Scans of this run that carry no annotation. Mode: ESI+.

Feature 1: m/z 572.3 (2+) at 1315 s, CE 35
294.7 | 15; 324.7 | 5; 401.0 | 2; 416.1 | 3; 456.4 | 34; 480.9 | 2; 481.9 | 13; 486.4 | 3; 490.1 | 3; 507.3 | 3; 507.9 | 15; 562.9 | 36; 572.1 | 3; 592.2 | 5; 618.4 | 4; 652.1 | 34; 653.1 | 5; 669.2 | 22; 669.9 | 100; 671.0 | 5

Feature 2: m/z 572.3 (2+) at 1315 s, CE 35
294.7 | 15; 324.9 | 4; 401.1 | 3; 455.8 | 6; 456.6 | 29; 457.5 | 2; 481.2 | 3; 482.0 | 15; 490.1 | 3; 497.1 | 3; 507.8 | 18; 508.9 | 2; 562.2 | 3; 563.0 | 40; 572.2 | 3; 592.3 | 4; 618.6 | 2; 652.1 | 44; 653.2 | 9; 669.3 | 31; 669.9 | 100; 670.9 | 16

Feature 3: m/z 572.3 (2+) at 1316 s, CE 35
294.7 | 15; 324.8 | 4; 401.3 | 3; 455.7 | 2; 456.5 | 29; 457.6 | 3; 482.1 | 12; 490.1 | 4; 507.8 | 20; 509.0 | 3; 542.5 | 3; 562.7 | 22; 563.3 | 22; 572.1 | 5; 592.2 | 7; 593.1 | 4; 618.4 | 3; 652.2 | 42; 653.2 | 22; 669.2 | 18; 669.8 | 100; 670.8 | 40

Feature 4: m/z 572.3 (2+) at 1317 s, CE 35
294.7 | 14; 324.8 | 4; 401.0 | 3; 455.7 | 5; 456.6 | 27; 482.0 | 11; 490.2 | 3; 507.8 | 14; 542.9 | 2; 562.8 | 32; 563.8 | 7; 572.2 | 3; 592.2 | 6; 618.5 | 2; 652.1 | 37; 653.2 | 6; 669.2 | 17; 669.8 | 100; 670.9 | 9

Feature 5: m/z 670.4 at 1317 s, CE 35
610.3 | 4; 652.1 | 100

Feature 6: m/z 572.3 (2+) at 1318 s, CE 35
294.8 | 14; 324.1 | 2; 324.8 | 4; 401.1 | 2; 455.7 | 3; 456.5 | 27; 482.0 | 11; 486.4 | 2; 490.1 | 3; 496.9 | 2; 507.8 | 17; 542.5 | 6; 554.0 | 2; 562.9 | 31; 572.1 | 7; 592.2 | 3; 618.5 | 3; 652.1 | 30; 653.0 | 3; 669.1 | 12; 669.8 | 100; 671.0 | 4

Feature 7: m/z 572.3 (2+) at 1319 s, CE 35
294.7 | 15; 324.1 | 3; 324.8 | 3; 401.0 | 2; 456.4 | 32; 481.9 | 13; 490.0 | 3; 507.8 | 16; 542.7 | 8; 562.7 | 29; 563.5 | 11; 572.0 | 5; 592.2 | 7; 618.5 | 3; 652.1 | 41; 653.2 | 7; 669.1 | 19; 669.8 | 100; 670.9 | 13

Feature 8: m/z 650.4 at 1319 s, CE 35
572.1 | 6; 590.1 | 100; 591.1 | 11; 632.1 | 9; 650.1 | 6

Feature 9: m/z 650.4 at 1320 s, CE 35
572.1 | 5; 590.1 | 100; 591.1 | 11; 632.1 | 12; 650.1 | 6

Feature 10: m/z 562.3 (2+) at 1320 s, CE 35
294.7 | 12; 324.9 | 3; 455.9 | 5; 456.6 | 17; 472.0 | 5; 486.9 | 4; 488.0 | 13; 553.1 | 2; 555.5 | 3; 561.9 | 2; 650.1 | 100

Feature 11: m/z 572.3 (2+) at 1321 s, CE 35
294.7 | 17; 324.1 | 5; 324.9 | 4; 401.0 | 4; 455.9 | 10; 456.6 | 25; 481.1 | 5; 481.9 | 11; 486.6 | 3; 490.1 | 4; 496.9 | 3; 507.2 | 3; 507.9 | 18; 542.5 | 10; 554.1 | 4; 562.8 | 30; 572.2 | 9; 592.1 | 4; 652.1 | 32; 668.2 | 6; 669.2 | 32; 669.8 | 100

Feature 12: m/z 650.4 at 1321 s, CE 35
572.1 | 5; 590.1 | 100; 591.1 | 11; 632.1 | 10; 650.1 | 7

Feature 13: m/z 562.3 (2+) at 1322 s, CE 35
294.7 | 13; 324.7 | 5; 405.8 | 3; 456.0 | 4; 456.6 | 17; 471.2 | 2; 472.1 | 6; 486.9 | 2; 488.1 | 12; 552.6 | 2; 555.3 | 5; 562.3 | 5; 650.1 | 100

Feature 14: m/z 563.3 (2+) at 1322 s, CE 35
294.7 | 21; 295.8 | 2; 324.7 | 3; 391.9 | 3; 406.1 | 2; 455.7 | 4; 456.5 | 30; 457.6 | 5; 472.1 | 5; 472.9 | 9; 487.9 | 6; 489.2 | 5; 490.1 | 12; 553.1 | 2; 554.0 | 5; 555.7 | 4; 563.0 | 6; 650.1 | 25; 651.2 | 49; 652.2 | 100

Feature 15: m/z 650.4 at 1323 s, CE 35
572.1 | 6; 590.2 | 100; 591.2 | 14; 632.0 | 8; 650.1 | 7

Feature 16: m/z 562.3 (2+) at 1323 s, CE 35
294.8 | 14; 324.7 | 4; 405.7 | 2; 455.6 | 2; 456.5 | 23; 471.5 | 3; 472.2 | 4; 486.5 | 3; 487.6 | 3; 488.3 | 12; 553.0 | 3; 555.5 | 5; 562.1 | 4; 650.1 | 100

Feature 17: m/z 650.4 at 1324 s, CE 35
574.2 | 6; 592.1 | 100; 593.2 | 10; 634.1 | 12

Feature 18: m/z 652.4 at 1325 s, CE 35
574.2 | 6; 592.2 | 100; 593.1 | 14; 634.1 | 10; 652.1 | 7

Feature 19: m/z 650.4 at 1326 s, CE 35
572.2 | 6; 590.1 | 100; 591.2 | 11; 632.1 | 10; 650.1 | 7

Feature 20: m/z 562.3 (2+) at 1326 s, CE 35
294.7 | 16; 324.8 | 3; 455.9 | 6; 456.5 | 18; 472.0 | 5; 486.7 | 3; 488.0 | 11; 552.7 | 4; 555.2 | 5; 562.2 | 8; 650.1 | 100

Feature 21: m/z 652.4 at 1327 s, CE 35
574.2 | 6; 592.2 | 100; 593.2 | 10; 634.1 | 10; 652.1 | 7

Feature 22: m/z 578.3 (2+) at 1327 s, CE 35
324.8 | 15; 406.8 | 4; 485.8 | 5; 486.5 | 17; 487.8 | 9; 490.1 | 15; 561.2 | 3; 569.0 | 5; 578.2 | 100; 592.1 | 2; 652.1 | 90

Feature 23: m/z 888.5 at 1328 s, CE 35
414.1 | 2; 432.1 | 4; 594.2 | 1; 726.2 | 2; 852.3 | 5; 853.3 | 5; 870.3 | 52; 871.3 | 35; 888.3 | 100

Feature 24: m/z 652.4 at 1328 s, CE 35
574.2 | 6; 592.1 | 100; 593.2 | 10; 634.1 | 10; 652.1 | 6

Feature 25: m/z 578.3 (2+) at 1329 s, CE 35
324.7 | 18; 406.7 | 5; 485.7 | 5; 486.5 | 21; 487.4 | 3; 488.0 | 9; 490.2 | 17; 569.0 | 6; 578.2 | 91; 592.1 | 3; 652.0 | 100

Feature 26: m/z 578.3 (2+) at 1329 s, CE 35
324.7 | 17; 406.8 | 6; 486.5 | 23; 488.0 | 10; 490.1 | 17; 569.0 | 4; 578.2 | 100; 592.2 | 4; 648.4 | 2; 652.2 | 98; 653.2 | 8

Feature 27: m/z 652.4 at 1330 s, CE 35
574.2 | 6; 592.1 | 100; 593.1 | 11; 634.1 | 12; 652.1 | 6

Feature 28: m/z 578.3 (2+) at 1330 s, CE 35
324.7 | 17; 406.8 | 5; 485.6 | 3; 486.5 | 19; 487.9 | 11; 490.1 | 15; 561.3 | 2; 569.1 | 4; 578.2 | 100; 592.1 | 3; 652.1 | 91; 653.1 | 5

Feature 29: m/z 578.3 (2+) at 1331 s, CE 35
324.7 | 21; 407.0 | 6; 485.9 | 5; 486.6 | 20; 488.1 | 10; 490.1 | 16; 561.2 | 2; 569.3 | 4; 578.2 | 99; 592.2 | 4; 652.1 | 100; 653.2 | 12

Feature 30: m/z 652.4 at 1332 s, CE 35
574.2 | 6; 592.1 | 100; 593.1 | 10; 634.1 | 11; 652.0 | 6

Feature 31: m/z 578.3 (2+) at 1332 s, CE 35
324.2 | 3; 324.8 | 15; 406.8 | 6; 485.9 | 8; 486.6 | 17; 487.9 | 11; 490.1 | 18; 560.0 | 2; 561.2 | 3; 569.1 | 6; 578.2 | 91; 592.1 | 2; 652.1 | 100; 653.0 | 2

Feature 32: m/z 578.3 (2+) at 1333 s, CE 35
324.6 | 18; 406.9 | 5; 486.4 | 23; 487.5 | 3; 488.1 | 9; 490.1 | 17; 568.5 | 3; 569.1 | 2; 578.2 | 100; 592.2 | 3; 652.2 | 99; 653.2 | 11

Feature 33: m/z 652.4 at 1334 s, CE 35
574.1 | 5; 592.2 | 100; 593.2 | 8; 634.0 | 10; 652.1 | 6

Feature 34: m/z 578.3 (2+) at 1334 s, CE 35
324.6 | 14; 406.6 | 2; 407.2 | 2; 485.8 | 4; 486.5 | 15; 487.9 | 8; 490.1 | 15; 560.2 | 2; 561.2 | 3; 569.1 | 4; 578.3 | 100; 652.1 | 81

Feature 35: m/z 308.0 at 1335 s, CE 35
265.7 | 2; 289.8 | 1; 307.7 | 100

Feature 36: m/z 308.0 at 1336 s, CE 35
230.9 | 1; 243.9 | 1; 244.7 | 1; 248.7 | 1; 265.7 | 3; 266.9 | 1; 271.7 | 1; 272.8 | 1; 289.8 | 1; 290.8 | 1; 307.7 | 100

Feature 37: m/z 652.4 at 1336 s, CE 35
574.2 | 6; 592.2 | 100; 593.1 | 10; 634.1 | 10; 652.1 | 7

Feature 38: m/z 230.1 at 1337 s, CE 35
181.7 | 2; 193.8 | 2; 211.8 | 6; 212.9 | 1; 229.8 | 100

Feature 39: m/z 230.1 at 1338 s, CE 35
181.9 | 1; 193.9 | 2; 211.8 | 7; 229.8 | 100

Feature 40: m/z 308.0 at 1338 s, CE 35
265.7 | 2; 289.8 | 1; 307.7 | 100

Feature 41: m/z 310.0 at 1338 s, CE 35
267.7 | 3; 281.8 | 1; 291.8 | 1; 309.7 | 100

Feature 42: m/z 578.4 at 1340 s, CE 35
486.5 | 1; 490.1 | 1; 560.2 | 1; 561.3 | 2; 578.1 | 100

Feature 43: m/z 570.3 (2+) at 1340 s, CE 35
294.8 | 14; 324.9 | 4; 456.5 | 25; 479.8 | 6; 486.4 | 2; 504.0 | 13; 551.8 | 2; 560.9 | 3; 570.0 | 8; 666.0 | 100

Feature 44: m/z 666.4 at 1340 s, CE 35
606.1 | 100; 607.2 | 7; 648.1 | 5; 666.1 | 5

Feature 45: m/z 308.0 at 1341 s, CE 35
265.7 | 2; 289.8 | 1; 290.9 | 1; 307.8 | 100

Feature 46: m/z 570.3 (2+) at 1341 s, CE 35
294.8 | 14; 324.7 | 5; 456.1 | 7; 456.7 | 17; 479.9 | 4; 494.9 | 2; 504.1 | 15; 561.0 | 3; 570.5 | 12; 618.3 | 2; 666.0 | 100

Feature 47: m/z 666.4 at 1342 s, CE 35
606.2 | 100; 607.1 | 3; 648.1 | 6; 666.2 | 5

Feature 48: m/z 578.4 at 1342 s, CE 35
324.9 | 1; 486.5 | 1; 560.5 | 1; 561.3 | 1; 578.2 | 100

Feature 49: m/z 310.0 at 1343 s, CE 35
267.7 | 2; 281.7 | 1; 291.8 | 1; 309.7 | 100

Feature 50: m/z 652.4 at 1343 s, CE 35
574.1 | 6; 592.1 | 100; 593.2 | 11; 634.1 | 11; 652.1 | 7

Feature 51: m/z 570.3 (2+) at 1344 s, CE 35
294.7 | 14; 324.7 | 5; 455.8 | 6; 456.6 | 17; 479.9 | 6; 504.0 | 13; 560.7 | 4; 570.0 | 7; 666.0 | 100

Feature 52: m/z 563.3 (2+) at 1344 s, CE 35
294.8 | 13; 324.8 | 6; 406.9 | 3; 456.0 | 4; 456.6 | 18; 472.8 | 6; 487.9 | 2; 490.0 | 15; 554.2 | 3; 652.1 | 100; 653.1 | 4

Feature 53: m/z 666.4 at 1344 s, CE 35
606.1 | 100; 607.1 | 6; 648.2 | 6; 666.1 | 8

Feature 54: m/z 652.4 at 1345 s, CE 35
574.2 | 6; 592.2 | 100; 593.1 | 10; 634.1 | 10; 652.1 | 6

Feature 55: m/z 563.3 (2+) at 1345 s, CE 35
294.7 | 12; 324.7 | 5; 455.8 | 4; 456.5 | 21; 472.9 | 7; 487.8 | 3; 490.1 | 13; 652.1 | 100; 653.3 | 5

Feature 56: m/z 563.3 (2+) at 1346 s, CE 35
294.7 | 12; 324.7 | 4; 407.2 | 3; 455.6 | 2; 456.5 | 19; 473.0 | 5; 487.8 | 3; 490.1 | 12; 554.0 | 3; 652.2 | 100; 653.1 | 16

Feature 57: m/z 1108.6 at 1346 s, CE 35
1030.3 | 5; 1048.2 | 100; 1049.4 | 5; 1090.2 | 9

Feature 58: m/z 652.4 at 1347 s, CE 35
574.1 | 7; 592.2 | 100; 593.2 | 11; 634.0 | 9; 652.1 | 5

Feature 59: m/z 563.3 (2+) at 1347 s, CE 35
294.7 | 15; 324.6 | 5; 406.8 | 3; 456.0 | 4; 456.6 | 17; 473.0 | 5; 490.0 | 14; 554.1 | 2; 652.2 | 100; 653.2 | 20

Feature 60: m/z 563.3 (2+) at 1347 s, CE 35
294.7 | 13; 324.7 | 5; 406.8 | 3; 455.8 | 4; 456.6 | 19; 472.4 | 2; 473.1 | 6; 490.0 | 12; 554.1 | 3; 652.1 | 100; 653.2 | 15

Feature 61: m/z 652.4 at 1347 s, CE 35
575.2 | 6; 593.1 | 100; 594.1 | 3; 635.1 | 10

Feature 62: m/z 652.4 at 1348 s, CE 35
574.1 | 6; 592.2 | 100; 593.1 | 12; 634.0 | 10; 652.1 | 6

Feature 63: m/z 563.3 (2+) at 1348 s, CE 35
294.7 | 15; 324.6 | 5; 406.8 | 2; 455.9 | 5; 456.6 | 18; 473.0 | 7; 487.9 | 3; 490.1 | 13; 491.1 | 2; 652.1 | 100; 653.1 | 25

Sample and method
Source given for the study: Solanum lycopersicum
Mass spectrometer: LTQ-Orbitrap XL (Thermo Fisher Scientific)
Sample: ecotype: Micro-Tom; cultivar: Micro-Tom; organism: Solanum lycopersicum
Project: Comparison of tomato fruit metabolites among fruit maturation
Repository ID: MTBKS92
